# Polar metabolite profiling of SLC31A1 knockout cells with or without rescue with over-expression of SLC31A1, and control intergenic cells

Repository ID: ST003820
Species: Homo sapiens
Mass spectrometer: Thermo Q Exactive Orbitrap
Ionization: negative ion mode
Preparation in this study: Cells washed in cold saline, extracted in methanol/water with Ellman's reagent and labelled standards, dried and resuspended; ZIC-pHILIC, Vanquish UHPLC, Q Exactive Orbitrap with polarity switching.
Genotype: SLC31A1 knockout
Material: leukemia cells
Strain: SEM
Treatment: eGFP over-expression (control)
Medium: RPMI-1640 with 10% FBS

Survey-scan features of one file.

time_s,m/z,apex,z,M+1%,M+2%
539,211.001,7.5e5,-,-,-
539,339.102,5.5e5,-,-,-
539,100.004,5.1e5,-,-,-
539,224.996,4.4e5,-,-,-
539,245.958,3.7e5,-,-,-
539,349.039,3.5e5,-,-,-
539,154.997,3.3e5,-,-,-
539,339.108,3.2e5,-,-,-
539,418.112,3.1e5,-,-,-
541,331.088,1.0e6,-,-,-
541,373.045,6.9e5,-,-,-
541,199.805,2.0e6,-,-,-
541,171.006,1.7e6,-,-,-
541,318.096,1.1e6,-,-,-
541,112.999,4.9e5,-,-,-
541,84.770,4.4e5,-,-,-
542,256.096,3.9e5,-,-,-
543,339.091,9.6e5,-,-,-
543,353.071,9.3e5,-,-,-
543,331.088,7.2e5,-,-,-
544,128.035,3.6e6,-,-,-
544,72.993,2.0e6,-,-,-
544,264.966,1.8e6,1,15,-
544,184.955,1.3e6,-,-,-
544,92.048,1.0e6,-,-,-
544,187.022,7.4e5,-,-,-
544,136.040,6.0e5,-,-,-
544,446.021,4.6e5,-,-,-
544,519.104,4.0e5,-,-,-
546,141.980,6.5e5,-,-,-
546,391.969,4.2e5,-,-,-
546,148.994,4.0e5,-,-,-
546,160.025,3.3e5,-,-,-
546,396.000,3.3e5,-,-,-
547,377.054,8.4e5,-,-,-
547,366.085,8.2e5,1,18,-
547,381.085,7.9e5,1,20,-
547,198.934,2.6e6,-,-,-
547,260.934,9.0e5,-,-,-
547,486.976,5.1e5,1,19,-
547,792.936,4.0e5,-,-,-
547,409.979,3.2e5,-,-,-
548,405.948,3.4e5,-,-,-
549,168.984,4.0e5,-,-,-
549,345.995,3.9e5,-,-,-
550,243.932,3.0e5,-,-,-
551,472.064,9.8e5,1,14,20
551,309.916,9.2e5,-,-,-
551,192.051,6.8e5,-,-,-
551,264.983,6.7e5,-,-,-
551,123.902,6.4e5,-,-,-
551,240.001,6.1e5,-,-,-
551,282.994,6.0e5,-,-,-
551,278.982,5.6e5,-,-,-
551,161.036,5.0e5,-,-,-
551,349.059,3.5e5,-,-,-
551,127.999,3.0e5,-,-,-
552,363.038,3.9e5,-,-,-
552,106.996,3.6e6,-,-,-
552,168.043,3.1e6,-,-,-
552,76.970,2.5e6,-,-,-
552,257.982,2.0e6,-,-,-
552,295.885,1.1e6,-,-,-
552,96.977,1.0e6,-,-,-
552,360.971,9.5e5,-,-,-
552,297.883,7.6e5,-,-,-
552,394.944,6.9e5,-,-,-
552,625.950,6.5e5,1,30,15
552,235.046,5.4e5,-,-,-
552,335.062,4.8e5,-,-,-
552,263.041,4.4e5,-,-,-
552,232.925,4.2e5,-,-,-
552,321.028,3.8e5,-,-,-
552,153.990,3.5e5,-,-,-
552,113.024,3.5e5,-,-,-
552,208.935,3.1e5,-,-,-
552,153.992,3.0e5,-,-,-
552,416.947,3.0e5,-,-,-
553,350.987,5.0e5,-,-,-
554,431.999,6.5e5,-,-,-
554,727.045,5.0e5,-,-,-
554,216.992,3.1e5,-,-,-
555,342.961,6.4e5,-,-,-
555,244.046,3.8e5,-,-,-
557,80.965,1.2e6,-,-,-
557,249.026,6.0e5,-,-,-
557,421.006,5.7e5,1,18,-
557,576.031,4.4e5,1,17,39
557,313.113,3.6e5,-,-,-
558,245.078,6.0e5,-,-,-
558,698.080,5.3e5,-,-,-
558,333.058,3.8e5,-,-,-
558,241.012,3.1e5,-,-,-
558,321.081,2.7e6,1,13,6
558,430.998,2.4e6,-,-,-
558,199.036,1.3e6,-,-,-
558,166.054,5.5e5,-,-,-
558,478.069,3.9e5,-,-,-
558,215.067,3.7e5,-,-,-
560,292.059,6.6e5,-,-,-
560,127.051,3.2e6,1,7,-
560,130.999,2.6e6,-,-,-
560,96.977,1.4e6,-,-,-
560,165.019,1.4e6,-,-,-
560,217.046,9.4e5,-,-,-
560,182.987,5.5e5,-,-,-
560,157.014,5.1e5,-,-,-
560,270.967,4.8e5,-,-,-
560,109.041,3.4e5,-,-,-
560,126.020,3.1e5,-,-,-
561,317.992,7.4e5,1,17,-
561,316.961,5.9e5,1,22,-
562,787.118,8.5e5,1,24,-
562,121.030,7.9e5,-,-,-
562,123.009,5.4e5,-,-,-
562,296.056,3.9e5,-,-,-
562,215.020,3.9e5,-,-,-
562,259.057,3.4e5,-,-,-
562,125.036,3.2e5,-,-,-
562,349.078,3.1e5,-,-,-
563,121.041,9.2e5,-,-,-
563,100.934,7.5e5,-,-,-
563,141.019,7.0e5,-,-,-
563,124.012,5.9e5,-,-,-
563,79.957,4.4e5,-,-,-
563,199.025,3.9e5,-,-,-
563,250.057,3.1e5,-,-,-
564,252.983,9.5e5,-,-,-
564,408.066,3.1e5,-,-,-
565,271.004,2.5e6,-,-,-
565,95.980,2.2e6,-,-,-
565,249.022,1.9e6,-,-,-
565,214.049,9.7e5,-,-,-
565,154.947,8.5e5,-,-,-
565,224.024,8.3e5,-,-,-
565,519.981,6.7e5,1,10,-
565,257.078,6.2e5,-,-,-
565,198.954,5.7e5,-,-,-
565,203.020,5.5e5,-,-,-
565,459.091,5.5e5,-,-,-
565,164.000,4.9e5,-,-,-
565,96.985,4.2e5,-,-,-
565,197.977,4.0e5,-,-,-
565,499.052,3.7e5,-,-,-
565,223.933,3.6e5,-,-,-
565,244.940,3.5e5,-,-,-
565,521.034,3.4e5,-,-,-
565,194.013,3.3e5,-,-,-
565,330.040,3.3e5,-,-,-
565,286.978,3.1e5,-,-,-
566,222.043,9.6e5,-,-,-
566,168.971,4.5e5,-,-,-
566,124.012,4.5e5,-,-,-
568,113.036,2.4e6,-,-,-
568,409.099,1.2e6,-,-,-
568,125.007,9.3e5,-,-,-
568,314.966,7.1e5,1,15,-
568,682.129,5.5e5,-,-,-
568,303.036,4.4e5,-,-,-
568,236.988,4.2e5,-,-,-
568,344.976,3.5e5,-,-,-
568,153.991,3.3e5,-,-,-
568,335.026,3.0e5,-,-,-
570,231.062,2.8e6,-,-,-
570,114.020,1.7e6,-,-,-
570,278.043,5.6e5,-,-,-
570,245.030,5.6e5,-,-,-
570,302.100,5.4e5,-,-,-
570,153.028,4.6e5,-,-,-
570,471.106,3.5e5,-,-,-
571,187.025,1.3e6,-,-,-
571,94.984,3.5e5,-,-,-
571,412.032,3.0e5,-,-,-
573,261.073,3.1e6,1,12,-
573,287.982,2.6e6,1,11,4
573,170.046,8.9e5,-,-,-
573,144.067,8.1e5,-,-,-
573,186.004,5.1e5,-,-,-
573,193.035,3.5e5,-,-,-
576,350.861,9.7e5,1,22,16
576,366.988,8.0e5,-,-,-
576,122.025,6.5e5,-,-,-
576,119.976,5.7e5,-,-,-
576,394.986,4.8e5,-,-,-
576,792.936,3.9e5,-,-,-
576,197.996,3.4e5,-,-,-
578,273.883,1.6e6,1,6,10
578,192.911,1.4e6,-,-,-
578,117.929,7.2e5,-,-,-
578,274.881,6.9e5,-,-,-
578,153.990,3.3e5,-,-,-
578,94.977,3.1e5,-,-,-
579,270.889,4.6e5,-,-,-
579,196.903,1.1e6,-,-,-
579,175.025,9.4e5,-,-,-
579,277.944,7.7e5,1,12,-
579,169.008,3.9e5,-,-,-
580,327.908,4.9e5,-,-,-
580,496.924,3.4e5,1,16,-
581,460.961,2.8e6,1,17,7
581,625.950,1.8e6,1,23,12
581,563.986,5.8e5,1,25,-
581,228.945,5.1e5,-,-,-
581,290.945,4.8e5,-,-,-
581,426.955,4.6e5,-,-,-
581,422.004,4.5e5,-,-,-
581,403.942,3.7e5,-,-,-
581,444.966,3.6e5,-,-,-
581,139.023,3.0e5,-,-,-
582,562.057,7.4e5,1,28,-
582,396.997,5.0e5,1,8,-
582,279.036,4.8e5,-,-,-
582,229.047,2.5e6,1,12,-
582,185.987,1.5e6,-,-,-
582,243.062,1.5e6,-,-,-
582,177.040,8.8e5,-,-,-
582,138.986,7.0e5,-,-,-
582,390.982,5.4e5,1,23,-
582,197.977,4.0e5,-,-,-
582,148.994,4.0e5,-,-,-
582,198.986,3.5e5,-,-,-
584,372.971,5.4e5,-,-,-
584,189.040,2.3e6,-,-,-
584,535.028,1.1e6,-,-,-
584,263.041,1.0e6,1,11,-
584,185.969,6.1e5,-,-,-
584,119.035,5.4e5,-,-,-
584,219.051,5.2e5,-,-,-
584,235.046,4.7e5,-,-,-
584,215.067,4.5e5,-,-,-
584,226.036,4.1e5,-,-,-
584,679.024,3.8e5,-,-,-
584,204.051,3.5e5,-,-,-
584,314.052,3.1e5,-,-,-
584,153.019,3.1e5,-,-,-
586,233.030,2.5e6,1,15,-
586,321.047,9.4e5,1,13,-
586,295.918,8.2e5,1,16,-
586,100.934,7.7e5,-,-,-
586,309.019,6.8e5,-,-,-
586,184.971,6.6e5,-,-,-
586,213.052,6.1e5,-,-,-
586,153.031,4.6e5,-,-,-
586,77.029,4.3e5,-,-,-
586,259.046,4.1e5,-,-,-
586,248.041,3.8e5,-,-,-
586,363.038,3.7e5,-,-,-
586,264.983,3.3e5,-,-,-
586,234.062,3.3e5,-,-,-
586,245.078,3.2e5,-,-,-
586,261.025,3.0e5,-,-,-
586,250.093,3.0e5,-,-,-
587,331.093,3.7e5,-,-,-
587,160.025,1.6e6,-,-,-
587,201.981,1.2e6,-,-,-
587,108.042,8.6e5,-,-,-
587,172.061,7.5e5,-,-,-
587,246.971,6.2e5,1,18,-
587,259.057,6.2e5,-,-,-
587,227.961,5.9e5,-,-,-
587,305.052,5.7e5,-,-,-
587,165.960,5.2e5,-,-,-
587,172.025,4.1e5,-,-,-
587,232.046,3.9e5,-,-,-
587,294.994,3.8e5,-,-,-
587,199.036,3.7e5,-,-,-
587,313.061,3.2e5,-,-,-
587,146.018,3.0e5,-,-,-
589,397.115,9.4e5,1,15,-
589,229.959,7.1e5,-,-,-
589,134.049,6.1e5,-,-,-
589,276.073,4.4e5,-,-,-
589,130.087,4.4e5,-,-,-
589,262.057,4.0e5,-,-,-
589,159.041,3.3e5,-,-,-
589,181.976,3.1e5,-,-,-
590,147.043,2.0e6,-,-,-
590,114.056,1.2e6,-,-,-
590,220.032,1.1e6,-,-,-
590,112.040,1.0e6,-,-,-
590,146.038,9.9e5,-,-,-
590,95.962,7.4e5,-,-,-
590,323.062,5.5e5,-,-,-
590,288.918,5.4e5,-,-,-
590,184.002,5.3e5,-,-,-
590,186.026,5.0e5,-,-,-
590,331.056,4.9e5,-,-,-
590,548.192,4.7e5,-,-,-
590,365.125,4.0e5,-,-,-
590,276.053,3.8e5,-,-,-
590,317.112,3.5e5,-,-,-
590,181.992,3.4e5,-,-,-
590,578.032,3.2e5,-,-,-
592,154.027,3.4e6,-,-,-
592,114.020,2.8e6,-,-,-
592,174.032,1.5e6,-,-,-
592,152.012,1.5e6,-,-,-
592,337.094,1.0e6,1,12,-
592,175.038,7.6e5,-,-,-
592,427.126,6.5e5,-,-,-
592,174.030,5.4e5,-,-,-
592,228.051,5.2e5,-,-,-
592,681.215,4.6e5,1,17,-
592,842.297,4.4e5,-,-,-
592,204.004,3.9e5,-,-,-
592,107.067,3.4e5,-,-,-
592,512.178,3.3e5,-,-,-
592,202.072,3.2e5,-,-,-
593,351.094,1.1e6,-,-,-
594,218.035,3.6e6,-,-,-
594,146.040,3.5e6,-,-,-
594,78.959,2.8e6,-,-,-
594,280.036,2.5e6,1,3,-
594,122.985,2.4e6,-,-,-
594,156.030,2.1e6,-,-,-
594,146.041,2.1e6,-,-,-
594,174.033,1.8e6,-,-,-
594,290.052,1.5e6,1,12,-
594,695.246,1.1e6,1,24,4
594,174.049,1.1e6,-,-,-
594,659.233,6.4e5,1,27,-
594,167.035,5.9e5,-,-,-
594,277.085,5.8e5,-,-,-
594,146.092,4.6e5,-,-,-
594,260.041,3.2e5,-,-,-
594,230.067,3.1e5,-,-,-
595,278.046,3.0e5,-,-,-
595,200.056,1.3e6,-,-,-
595,186.041,1.2e6,-,-,-
595,102.020,4.7e5,-,-,-
595,131.083,4.7e5,-,-,-
595,159.030,4.3e5,-,-,-
595,381.543,4.0e5,-,-,-
595,173.980,3.4e5,-,-,-
595,213.017,3.4e5,-,-,-
597,134.046,2.8e6,-,-,-
597,273.966,1.1e6,1,11,-
597,201.052,8.0e5,-,-,-
597,231.062,4.8e5,-,-,-
598,305.080,3.3e5,-,-,-
598,335.043,2.7e6,1,14,-
598,686.122,2.4e6,1,31,11
598,250.057,2.4e6,1,8,7
598,481.040,1.0e6,2,48,-
598,300.049,9.6e5,-,-,-
598,334.047,8.4e5,-,-,-
598,192.051,6.3e5,-,-,-
598,131.035,5.7e5,-,-,-
598,394.993,5.4e5,-,-,-
598,162.041,4.8e5,-,-,-
598,190.036,3.6e5,-,-,-
598,708.102,3.4e5,-,-,-
598,159.041,3.1e5,-,-,-
598,170.046,3.0e5,-,-,-
600,343.091,5.6e5,-,-,-
600,247.046,1.9e6,1,12,-
600,334.059,1.1e6,-,-,-
600,346.056,9.1e5,-,-,-
600,430.998,6.4e5,-,-,-
600,202.036,6.4e5,-,-,-
600,243.027,6.2e5,-,-,-
600,339.959,6.1e5,-,-,-
600,318.060,5.7e5,-,-,-
600,275.041,4.7e5,-,-,-
600,334.126,4.4e5,-,-,-
600,327.055,4.2e5,-,-,-
600,138.986,3.7e5,-,-,-
600,154.996,3.1e5,-,-,-
600,333.047,3.1e5,-,-,-
601,306.065,5.0e5,-,-,-
601,390.082,3.1e5,-,-,-
601,394.945,3.0e5,-,-,-
602,277.057,2.3e6,1,14,-
602,362.054,1.1e6,1,23,-
602,160.061,6.1e5,-,-,-
602,335.062,5.1e5,-,-,-
602,136.040,4.8e5,-,-,-
602,251.041,4.7e5,-,-,-
602,169.008,4.6e5,-,-,-
602,371.064,4.2e5,-,-,-
602,261.025,4.2e5,-,-,-
602,558.065,4.2e5,-,-,-
602,352.057,4.2e5,-,-,-
602,294.994,3.7e5,-,-,-
602,308.062,3.7e5,-,-,-
603,353.054,1.4e6,-,-,-
603,526.041,3.0e5,-,-,-
603,307.065,1.8e6,-,-,-
603,602.981,1.5e6,1,31,16
603,567.983,1.3e6,-,-,-
603,790.939,1.2e6,-,-,-
603,251.024,1.1e6,-,-,-
603,98.025,1.0e6,-,-,-
603,354.073,9.8e5,-,-,-
603,272.041,7.0e5,1,19,-
603,126.020,4.2e5,-,-,-
603,197.057,4.2e5,-,-,-
603,361.058,3.9e5,-,-,-
603,459.066,3.9e5,1,9,-
603,678.072,3.5e5,-,-,-
